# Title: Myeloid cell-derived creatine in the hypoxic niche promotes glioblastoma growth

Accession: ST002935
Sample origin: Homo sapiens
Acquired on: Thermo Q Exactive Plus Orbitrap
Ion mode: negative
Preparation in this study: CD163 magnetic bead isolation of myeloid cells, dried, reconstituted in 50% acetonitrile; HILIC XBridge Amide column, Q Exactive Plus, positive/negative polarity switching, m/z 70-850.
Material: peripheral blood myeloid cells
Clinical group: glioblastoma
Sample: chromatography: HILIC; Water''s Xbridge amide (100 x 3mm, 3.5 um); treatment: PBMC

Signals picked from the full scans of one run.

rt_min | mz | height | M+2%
17.03 | 91.0313 | 5.4e4 | -
17.03 | 88.9357 | 1.3e4 | -
17.06 | 97.9731 | 2.1e4 | -
17.10 | 136.0405 | 2.8e4 | -
17.10 | 87.0454 | 1.6e4 | -
17.13 | 138.0561 | 2.2e4 | -
17.13 | 119.0533 | 2.0e4 | -
17.13 | 99.0086 | 1.8e4 | -
17.13 | 171.1391 | 1.6e4 | -
17.16 | 118.9893 | 3.4e4 | -
17.16 | 154.9506 | 1.8e4 | -
17.20 | 108.9019 | 4.2e4 | -
17.20 | 136.8630 | 2.8e4 | -
17.20 | 145.0619 | 2.6e4 | -
17.20 | 278.9869 | 1.8e4 | -
17.23 | 198.9907 | 2.4e4 | -
17.26 | 215.0150 | 3.1e4 | -
17.26 | 158.9946 | 3.1e4 | -
17.26 | 262.9552 | 2.7e4 | -
17.26 | 94.0387 | 2.7e4 | -
17.26 | 143.0544 | 2.4e4 | -
17.26 | 114.9803 | 2.2e4 | -
17.26 | 84.0094 | 1.9e4 | -
17.26 | 77.0157 | 1.7e4 | -
17.26 | 154.0511 | 1.7e4 | -
17.30 | 99.0084 | 1.8e4 | -
17.33 | 144.0456 | 3.0e4 | -
17.33 | 118.0228 | 2.3e4 | -
17.33 | 96.9729 | 2.3e4 | -
17.33 | 176.9495 | 2.2e4 | -
17.33 | 125.0245 | 2.1e4 | -
17.33 | 227.2019 | 2.1e4 | -
17.33 | 86.0251 | 1.9e4 | -
17.33 | 102.0277 | 1.7e4 | -
17.33 | 336.9718 | 1.7e4 | -
17.33 | 146.0248 | 1.7e4 | -
17.33 | 368.8364 | 1.4e4 | -
17.33 | 360.9331 | 1.3e4 | -
17.36 | 119.1718 | 9.8e4 | -
17.36 | 119.0007 | 9.2e4 | -
